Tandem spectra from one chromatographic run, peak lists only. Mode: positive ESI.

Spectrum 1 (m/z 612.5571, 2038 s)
578.4590;999
557.5400;379
314.1771;376
262.1940;320
501.2881;297
340.4081;264
313.1711;257
465.8091;201
264.1771;199
265.3330;194
423.6990;182
339.0810;181
81.0321;131
445.4820;125

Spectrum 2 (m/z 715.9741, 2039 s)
510.9910;999
426.8260;935
384.7851;912
468.8730;874
578.9600;760
606.0140;641
514.8151;405
441.7770;399
483.9130;386
542.9790;374
399.6910;369
400.7350;267
591.9520;260
356.9720;202

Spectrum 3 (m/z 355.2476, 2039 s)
284.9571;999
72.9901;824
90.9680;581
56.9571;204
249.1770;204
267.1641;129
277.1331;104
268.7710;88
269.1251;72
221.0871;65
109.0570;63
149.0561;61
71.0731;56
113.0841;55

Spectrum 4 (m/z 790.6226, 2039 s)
184.0730;999
185.0101;241
186.0771;113
86.1211;49
731.5731;32
607.5840;31

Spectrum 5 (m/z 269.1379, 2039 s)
99.0330;999
100.0500;482
54.9510;362
56.9790;282
158.1370;150
71.0551;149
196.1020;98
227.9190;97
88.1140;73
83.0051;68
107.0820;68
82.0370;65
143.1490;65
55.9691;64

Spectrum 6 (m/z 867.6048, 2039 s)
699.4221;999
643.3790;734
755.5610;656
782.6090;357
587.2710;271
811.6930;251
599.5530;248
723.5620;230
184.1290;205
146.9940;85
184.9821;60
123.1170;53
531.3680;49
750.5981;43

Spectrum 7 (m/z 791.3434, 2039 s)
184.0760;999
315.2860;239
314.3290;177
775.3730;96
86.0790;49
668.7051;45
184.9800;39
733.5760;36
146.9201;33
651.6171;30

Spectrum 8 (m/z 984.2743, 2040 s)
301.0020;999
298.9901;912
359.0230;725
357.0940;671
361.0820;626
300.1320;561
362.0121;535
431.1100;530
418.0240;496
356.0031;422
357.9620;412
226.9361;382
432.2170;372
167.1410;369

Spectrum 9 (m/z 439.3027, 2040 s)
383.2161;999
327.1041;793
56.9160;106
379.2580;103
102.0511;31

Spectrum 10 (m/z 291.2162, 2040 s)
121.0530;999
123.1390;486
273.1831;369
81.0050;281
109.0731;278
197.1481;273
95.0571;256
104.9360;247
71.0190;232
245.1070;185
135.1640;174
69.0110;169
160.9991;159
106.9741;154

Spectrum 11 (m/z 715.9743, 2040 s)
579.9200;999
385.7870;929
427.7660;900
607.0080;670
469.7570;613
543.9390;551
426.8530;483
512.2280;470
511.8450;409
484.8091;405
515.7291;384
357.7291;346
565.0150;338
565.9241;333

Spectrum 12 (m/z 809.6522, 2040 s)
184.0710;999
626.6030;247
750.5740;140
185.0600;127
86.0971;75
146.9431;72
604.6260;45

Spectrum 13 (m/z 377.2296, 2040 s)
336.0630;999
105.1050;678
179.0191;433
336.3970;337
135.1200;315
120.9421;241
285.0571;236
335.1360;209
259.0781;208
332.2591;188
274.1230;178
223.1670;166
95.9330;148
57.0180;138

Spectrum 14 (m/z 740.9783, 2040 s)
184.0650;999
535.9001;174
185.0340;141
185.9821;121
508.7731;75
424.7160;63
493.7400;62
560.2980;53
466.7211;51
513.8851;49
535.0620;44
653.7290;39
600.2990;39
381.6981;38

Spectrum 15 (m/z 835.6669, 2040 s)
184.1001;999
652.6570;600
776.6310;335
185.0770;142
86.0851;79
146.9711;57
630.6580;32

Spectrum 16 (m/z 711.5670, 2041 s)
570.6860;999
343.1351;177
599.4380;151
570.3450;144
655.6050;89
86.0801;50
346.3700;44
528.5700;40
95.0321;38
571.4980;35
135.1451;34
314.2580;34
428.3310;33
599.9631;30

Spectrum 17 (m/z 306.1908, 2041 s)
98.9550;999
113.0501;277
73.0110;226
81.0470;199
88.1210;173
56.8950;169
263.9530;145
89.0780;121
218.1700;108
143.0890;102
108.1230;90
109.0730;88
246.1800;86
107.0191;84

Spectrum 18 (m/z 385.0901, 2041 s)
356.7780;999
224.9810;953
238.9400;416
221.1431;338
299.1000;198
167.0830;196
91.0451;181
149.0910;159
227.0121;146
294.9970;141
99.0220;114
73.0180;76
102.1000;73
281.0351;56

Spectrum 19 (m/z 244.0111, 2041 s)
115.0701;999
69.0340;383
161.9010;279
97.0400;128
218.0151;120
100.9881;102
211.2530;95
109.0181;89
113.8761;71
141.1491;63
162.8801;56
155.0011;55
126.9350;54
121.0131;54

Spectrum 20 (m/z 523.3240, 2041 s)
184.0961;999
104.0970;541
185.0270;332
95.1300;203
505.2531;200
463.3791;156
123.0260;135
487.5540;125
137.1110;120
108.9480;106
80.9810;85
85.0210;85
71.0240;81
172.9330;75

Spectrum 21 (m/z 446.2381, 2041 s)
149.0400;999
360.9821;487
71.0171;277
85.0530;254
57.0101;190
99.0160;185
167.0730;182
358.9880;179
73.0390;146
91.0480;130
343.0700;108
225.0050;81
359.9530;55
223.1010;48

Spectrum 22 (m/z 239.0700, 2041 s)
239.0721;999
221.0850;561
56.9941;361
89.0501;320
91.0440;317
105.0200;224
72.9530;201
94.9760;172
81.0551;171
123.0411;163
69.0490;149
109.0281;139
137.1230;123
193.1480;112

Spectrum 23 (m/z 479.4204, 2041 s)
142.0460;999
372.0431;339
241.1380;211
227.1380;192
228.0220;181
301.9030;177
461.4480;177
298.0031;171
356.0251;161
225.9890;158
149.0860;151
284.9590;149
88.1180;135
242.0200;135

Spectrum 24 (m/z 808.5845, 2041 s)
184.0520;999
625.5621;164
749.6100;89
146.9610;64
86.0451;58
603.5731;44

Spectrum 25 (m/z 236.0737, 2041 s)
219.1060;999
141.0231;496
95.0321;425
57.0170;277
180.1550;266
55.9900;99
104.0260;93
58.0031;89
179.0831;83
76.9580;82
133.1480;60
105.0120;56
218.1310;42
135.0131;39

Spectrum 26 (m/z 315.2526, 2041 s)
139.0710;999
203.1770;950
56.9490;406
149.1051;384
71.0740;364
91.0051;287
185.0990;267
80.9901;245
92.0640;215
54.9700;189
97.0051;182
93.0510;171
226.1240;160
69.0010;156

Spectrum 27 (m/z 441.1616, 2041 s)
99.0051;999
351.9010;208
381.4320;180
352.2440;161
159.0071;155
356.8500;87
265.2590;76
83.0961;70
181.1570;67
370.8050;57
109.0330;56
384.8491;53
356.3470;52
398.6611;52

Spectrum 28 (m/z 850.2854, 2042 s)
184.1031;999
240.0060;402
225.1060;399
241.0730;385
792.6320;311
167.0200;310
221.0660;300
300.0540;288
668.6440;278
223.0990;256
299.0400;247
238.9411;239
225.9691;228
227.2090;227

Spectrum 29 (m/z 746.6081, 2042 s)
184.0511;999
185.1461;210
623.5740;122
146.9830;80
286.2350;80
287.2010;63
86.0960;44

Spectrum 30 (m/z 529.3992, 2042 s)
184.0980;999
104.1220;532
105.0670;199
512.4670;156
185.1440;118
369.4000;112
86.0310;80
184.8310;78
513.3210;67
495.3050;65
467.3080;48
342.1501;44
347.2421;35
474.3030;34

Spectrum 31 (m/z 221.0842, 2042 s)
148.9951;999
73.0130;157
90.9491;139
75.0021;87
177.0390;86
208.9840;81
93.0210;70
57.0171;60
123.0790;46
135.0380;45
95.1230;44
139.0040;40
121.0940;39
109.0930;37

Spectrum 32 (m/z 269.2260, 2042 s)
99.0431;999
54.9230;311
57.0461;49
69.0250;44
83.0860;38

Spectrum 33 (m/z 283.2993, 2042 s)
142.0571;999
88.1031;393
55.0451;115

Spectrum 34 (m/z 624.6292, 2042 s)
607.7120;999
239.0600;278
225.0050;181
569.4111;173
220.9790;163
303.2050;144
95.0921;141
296.0520;132
285.2401;115
222.0891;112
340.2421;100
567.7671;96
81.0061;95
240.0200;90

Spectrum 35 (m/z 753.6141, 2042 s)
184.0430;999
185.0150;283
570.5060;135
186.0461;128
86.0861;42
643.3520;35

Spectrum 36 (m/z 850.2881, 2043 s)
239.0510;999
184.0901;998
224.9931;673
221.0271;671
223.0060;593
226.9901;568
301.0561;554
240.0611;543
299.0080;518
241.0401;499
297.1110;456
149.0010;381
167.0660;358
225.9510;340

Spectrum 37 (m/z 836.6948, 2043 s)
184.0300;999
653.5920;146
777.6370;112
86.0831;45
185.0000;38

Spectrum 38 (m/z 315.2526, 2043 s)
204.1970;999
203.1580;749
216.1101;672
139.0591;666
140.0610;557
101.9921;521
80.9460;467
121.0691;445
123.0601;328
281.1240;296
158.9810;288
56.9980;272
71.0331;261
68.9541;251

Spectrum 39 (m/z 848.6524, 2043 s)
184.0871;999
239.0390;763
225.0790;657
221.0730;495
299.0330;409
167.0450;295
227.0480;284
295.0440;267
239.9830;258
149.0140;252
241.0611;180
300.1501;177
226.0240;164
223.1570;159

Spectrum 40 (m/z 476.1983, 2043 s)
142.0711;999
239.9480;635
241.1320;604
241.9941;533
238.9621;451
224.9890;439
149.0571;428
299.9160;423
372.2240;408
225.8790;360
296.2010;346
88.0621;345
297.0901;336
356.2050;333

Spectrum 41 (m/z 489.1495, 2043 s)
104.9720;999
123.0840;438
411.0190;432
418.9290;286
411.3560;207
471.1960;166
149.0931;162
433.1510;157
119.0540;140
400.9370;132
377.1271;126
419.4970;123
90.9980;120
81.0521;104

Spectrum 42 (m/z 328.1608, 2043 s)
239.0160;999
221.0901;815
225.0840;293
98.9530;178
73.0330;91
91.0880;65
56.9560;60
310.2751;50
234.0081;45
152.9700;42
239.7521;40
216.0861;40
69.0061;36
71.0190;35

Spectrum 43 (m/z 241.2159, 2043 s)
56.9460;999
69.0530;786
223.0620;784
83.0920;718
185.1840;675
54.9200;607
125.0741;594
105.0730;556
157.0920;484
95.0820;436
81.0971;414
111.0921;409
109.0680;368
135.1590;366

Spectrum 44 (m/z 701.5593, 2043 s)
184.0410;999
185.0301;208
86.0520;72
239.0891;66
283.1780;61
355.0661;61
133.1691;44
578.6410;41
242.0600;40
228.9930;36
297.1651;34
596.6090;34

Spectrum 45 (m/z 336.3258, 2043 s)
123.1200;999
94.9640;909
109.0150;894
97.1180;858
56.9420;830
149.0751;801
89.0310;797
319.3630;756
80.9751;654
301.3210;645
152.9550;574
179.1611;558
151.1010;555
133.0760;505

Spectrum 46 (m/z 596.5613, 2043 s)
297.2881;999
323.3120;708
578.5940;71
414.9830;59
543.3020;57
95.0120;52
525.3060;51
81.0400;44
536.4400;36
69.0381;33
66.9471;33
539.4131;30

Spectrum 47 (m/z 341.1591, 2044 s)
99.0291;999
91.0711;483
73.0741;447
325.0291;217
54.8950;162
56.9890;50
71.0840;44
81.0770;42
95.0341;38
83.0110;35
85.0441;34

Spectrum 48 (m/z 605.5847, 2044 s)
346.3221;999
299.2390;862
570.5931;761
264.2150;389
265.2700;290
95.0430;147
83.0450;76
283.2230;74
84.9790;66
123.1061;64
111.1410;60
237.2431;52
236.1401;51
71.0310;50

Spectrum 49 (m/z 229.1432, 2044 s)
100.1360;999
68.9901;126
114.1090;89
115.0840;61
54.9610;35
108.0820;32

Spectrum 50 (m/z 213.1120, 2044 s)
69.0531;999
99.0490;582
54.9580;461
141.0811;414
56.9231;325
126.0320;324
97.0940;267
156.9630;249
83.0251;153
153.1200;153
95.0900;146
80.9460;141
128.9851;139
167.1091;123

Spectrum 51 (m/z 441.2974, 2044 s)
99.0181;999
352.0680;417
381.3380;127
158.9990;104
181.0690;73
385.2420;66
328.0450;45
315.0290;43
81.1040;41
95.0611;41
265.2550;40
328.9950;37
121.0080;35
70.9320;34

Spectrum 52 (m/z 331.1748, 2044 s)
98.9820;999
229.0100;208
56.9751;129
54.8990;125
313.3500;122
270.9400;111
108.0380;109
81.1080;88
91.0560;85
271.2780;84
161.0020;81
94.9461;79
117.1220;73
82.9550;65

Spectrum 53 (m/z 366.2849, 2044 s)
57.0110;999
101.0430;624
59.0031;493
88.0910;347
331.3260;216
71.0710;202
157.1370;201
95.1310;192
83.1110;189
80.9901;173
142.0361;160
97.0261;159
109.1191;151
349.2580;151

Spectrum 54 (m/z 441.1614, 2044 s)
99.0480;999
357.6520;439
382.1721;383
99.9840;329
400.0000;303
353.1300;299
80.9550;280
59.0450;258
372.1700;211
355.8231;185
116.9861;182
202.1310;166
316.2890;164
389.4701;130

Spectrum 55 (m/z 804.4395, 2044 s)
621.5460;999
184.0110;454
745.5140;349
427.2690;273
147.0020;187
86.0591;180
495.2101;87
607.3440;84
551.3300;74
313.2720;67
599.5480;61
621.1520;41
185.0611;35

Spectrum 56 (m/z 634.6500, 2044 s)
268.2560;999
616.6890;711
426.7661;362
468.8951;362
510.8820;323
384.7690;307
552.9650;289
356.7530;167
337.3350;156
286.3151;139
525.8630;98
483.9500;98
441.7980;95
599.5101;77

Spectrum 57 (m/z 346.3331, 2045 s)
69.0210;999
98.9680;937
95.0701;777
56.9810;673
81.0620;634
121.0720;576
93.0900;483
286.1161;460
70.9991;440
317.9550;432
135.1350;355
290.1050;351
246.0971;345
101.0010;307

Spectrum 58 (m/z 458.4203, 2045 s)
127.0680;999
308.2831;419
181.0170;409
203.0430;351
199.1770;270
152.9880;234
88.1180;121
57.0111;89
102.1180;76
138.9990;73
67.0251;62
359.2881;57
244.2181;54
81.1151;53

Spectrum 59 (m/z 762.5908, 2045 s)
184.0741;999
185.0341;258
186.0381;106
86.1161;45

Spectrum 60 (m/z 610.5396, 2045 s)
313.2840;999
577.5460;980
339.2800;712
262.2820;293
380.8810;104
311.2210;93
265.3320;70
70.9721;69
95.0230;66
123.1340;64
422.8640;63
541.3251;48
121.1061;44
356.9070;41

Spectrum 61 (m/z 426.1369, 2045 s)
355.7620;999
271.0341;530
229.0400;420
383.7470;155
100.9690;135
349.0391;106
369.8220;89
354.7990;68
397.6591;57
230.7930;50
289.2240;48
201.9821;48
271.7541;46
57.0040;43

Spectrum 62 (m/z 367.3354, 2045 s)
197.0201;999
57.0001;130
159.0340;127
81.0120;105
147.0811;81
58.9261;72
349.2170;71
69.0520;70
145.0390;66
133.1291;66
83.0260;64
70.9940;61
123.1640;60
111.0910;54

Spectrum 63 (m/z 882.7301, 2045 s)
184.1281;999
185.0390;156
186.0130;74
86.1090;58

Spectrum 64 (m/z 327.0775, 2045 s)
239.0600;999
220.9780;869
225.0770;322
98.9250;288
73.0691;107
56.9820;105
233.9480;96
244.0380;82
91.0230;69
226.0770;63
153.9760;63
230.0560;61
228.9470;60
175.0101;56

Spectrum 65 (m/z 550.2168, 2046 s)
384.7650;999
426.8720;672
468.8850;394
356.7180;349
510.9661;196
240.0500;118
240.9790;106
239.1420;101
372.0680;91
223.0781;83
497.3200;76
221.0960;74
222.1261;72
226.9630;63

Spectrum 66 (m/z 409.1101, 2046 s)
229.0031;999
270.9970;913
349.0520;81
68.9881;80
56.9590;75
289.0790;74
391.2380;67
122.9081;58
83.0281;58
95.0980;50
231.0601;50
210.9830;46
246.9351;42
111.0631;41

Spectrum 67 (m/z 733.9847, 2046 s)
184.0201;999
468.7860;104
185.0231;74
716.0090;71
399.8371;70
510.8850;62
442.0561;59
526.9760;54
293.0480;50
466.2440;49
536.0840;49
692.3380;43
441.5080;42
520.1390;42

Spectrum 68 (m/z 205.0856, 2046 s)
149.8541;999
188.0300;599
178.0481;556
148.9610;525
119.0910;396
122.1460;370
132.8730;316
54.9021;299
56.9030;270
144.9310;250
97.0560;199
105.9720;197
164.8641;182
106.9980;178

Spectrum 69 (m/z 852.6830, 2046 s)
183.9890;999
669.7191;158
793.7061;107

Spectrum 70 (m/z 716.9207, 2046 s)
511.9140;999
385.8300;629
607.0460;557
427.9130;469
484.7350;404
427.5110;384
469.6930;376
579.8521;353
356.8200;315
592.7640;305
426.8060;298
565.1481;270
470.0420;269
468.8571;243

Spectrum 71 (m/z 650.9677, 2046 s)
632.6431;999
284.3430;569
302.3190;429
551.0090;248
266.3281;245
508.8760;169
614.6710;155
424.7961;97
382.8021;88
523.9620;62
466.7270;51
583.0131;48
366.3980;44
467.0601;41

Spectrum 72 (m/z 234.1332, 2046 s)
217.1481;999
173.0320;861
155.0121;840
111.1080;709
234.1360;608
54.9500;247
83.0610;229
129.0371;187
99.0500;153
199.1210;121
71.0511;100
89.0991;99
178.0710;74
69.0290;65

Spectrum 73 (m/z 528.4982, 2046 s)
102.1320;999
184.0540;117
84.9960;109
104.0360;74
510.3981;47
283.2200;43

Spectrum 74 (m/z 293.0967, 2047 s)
123.0640;999
101.1050;632
148.9770;257
275.1720;100
59.0011;99
57.0270;94
71.0950;66
236.9151;59
180.9400;58
197.0880;57
153.0431;54
233.1040;52
251.0410;51
83.0180;51

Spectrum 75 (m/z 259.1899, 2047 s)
147.0790;999
123.0031;865
129.0741;586
100.9970;544
159.1421;536
99.1201;497
119.0471;486
217.2320;456
55.0310;440
56.9510;419
175.1270;419
149.0530;373
108.9850;316
121.0450;296

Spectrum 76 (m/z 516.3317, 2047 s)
102.0950;999
355.1771;302
119.0950;256
327.0490;115
89.0841;78
88.0130;55
127.1040;49
404.1230;44
99.9360;36
460.3201;31

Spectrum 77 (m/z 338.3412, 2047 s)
56.9860;999
100.1400;578
249.0621;563
68.9761;458
213.1391;451
226.9960;345
83.0550;341
182.0961;334
284.2461;313
267.0640;306
97.1050;266
209.2320;266
149.0610;255
164.9830;255

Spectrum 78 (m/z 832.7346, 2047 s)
184.0430;999
649.6381;599
773.6021;303
86.0981;108
146.9160;104
185.0211;94
650.0840;38
627.5410;34

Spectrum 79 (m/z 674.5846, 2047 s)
674.5900;999
508.8250;263
424.8140;243
550.9510;232
382.8151;214
524.0010;110
184.0440;98
466.9230;92
292.2641;67
397.7800;57
398.8651;50
264.2220;49
656.6290;48
576.3460;39

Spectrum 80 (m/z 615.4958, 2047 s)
467.8290;999
384.0030;763
580.5101;568
355.8470;494
265.1470;412
509.9270;360
264.1670;335
524.8820;335
266.1960;267
425.9720;213
483.0340;212
341.3871;209
510.7760;187
552.0960;167

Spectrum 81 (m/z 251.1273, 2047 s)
58.9680;999
148.9680;279
98.9980;233
56.9090;129
95.1060;119
152.9951;77
232.9560;71
120.0191;69
195.0401;51
121.0870;42
159.0610;39
233.2820;38
123.0680;32
215.0460;32

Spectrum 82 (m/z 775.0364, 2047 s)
315.3470;999
314.2610;584
509.9261;338
184.1040;242
467.9611;210
577.8840;194
605.0110;178
541.8530;164
513.7420;136
425.7350;134
551.9940;113
714.8750;106
383.8840;105
482.9081;95

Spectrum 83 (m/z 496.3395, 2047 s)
184.0871;999
104.0950;658
440.1771;151
478.3960;142
384.2260;93
86.0191;51
313.2670;35
383.1501;34

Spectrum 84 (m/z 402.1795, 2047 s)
99.0891;999
226.1301;426
296.0500;426
225.0310;414
240.1431;370
100.0701;347
239.1740;290
221.9471;284
221.1090;182
300.0130;153
171.0181;151
149.0240;126
295.0550;118
314.1600;108

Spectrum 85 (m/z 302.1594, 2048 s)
99.0161;999
213.1080;148
141.0571;84
102.0820;75
56.9360;64
162.9140;45
85.0210;42
259.9840;42
81.0750;40
123.0310;39
202.0921;36

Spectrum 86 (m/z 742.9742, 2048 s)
184.1001;999
537.9791;539
510.8710;233
495.7940;188
620.0630;175
453.8120;137
426.9380;124
468.6911;114
619.6860;112
441.7200;81
524.9330;74
618.8350;69
398.6851;63
496.2010;62

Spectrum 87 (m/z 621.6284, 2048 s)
265.2591;999
266.2780;815
264.3020;595
267.1650;227
251.2401;215
252.3180;179
284.3090;178
603.5610;144
253.2521;109
250.2551;106
283.1870;106
254.2141;104
539.9420;98
512.9240;96

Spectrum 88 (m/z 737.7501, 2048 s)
264.2600;999
184.0661;721
618.7040;375
681.6400;240
625.5130;221
250.2470;188
600.5190;123
282.2960;95
552.3460;92
252.1030;80
625.9680;63
553.9810;63
608.3900;61
184.9140;55

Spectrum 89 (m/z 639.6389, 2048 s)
265.2631;999
266.2510;567
264.2780;394
621.6480;371
604.6100;234
340.2600;224
267.1940;178
339.1790;145
251.2780;113
283.2050;109
252.1961;105
250.1970;105
283.9850;88
603.8600;56

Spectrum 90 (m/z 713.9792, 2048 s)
508.9431;999
424.7791;838
382.8020;672
466.7880;588
576.9060;563
481.8710;416
512.9230;408
540.8820;363
603.7820;287
439.7291;281
604.1630;274
397.7920;232
534.8090;181
398.9100;151

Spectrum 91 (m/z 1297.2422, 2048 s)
660.6700;999
659.7030;959
661.6641;434
658.6251;338

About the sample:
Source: Homo sapiens
Acquired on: Orbitrap Eclipse
Study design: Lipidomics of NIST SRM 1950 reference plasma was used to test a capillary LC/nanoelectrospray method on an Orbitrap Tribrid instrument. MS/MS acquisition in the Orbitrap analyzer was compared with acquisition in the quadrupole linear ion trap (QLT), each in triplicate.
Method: MS/MS in quadrupole linear ion trap
Material: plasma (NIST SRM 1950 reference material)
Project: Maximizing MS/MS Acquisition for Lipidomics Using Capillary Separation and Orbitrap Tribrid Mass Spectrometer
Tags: lipidomics, nanoLC, tribrid instrument
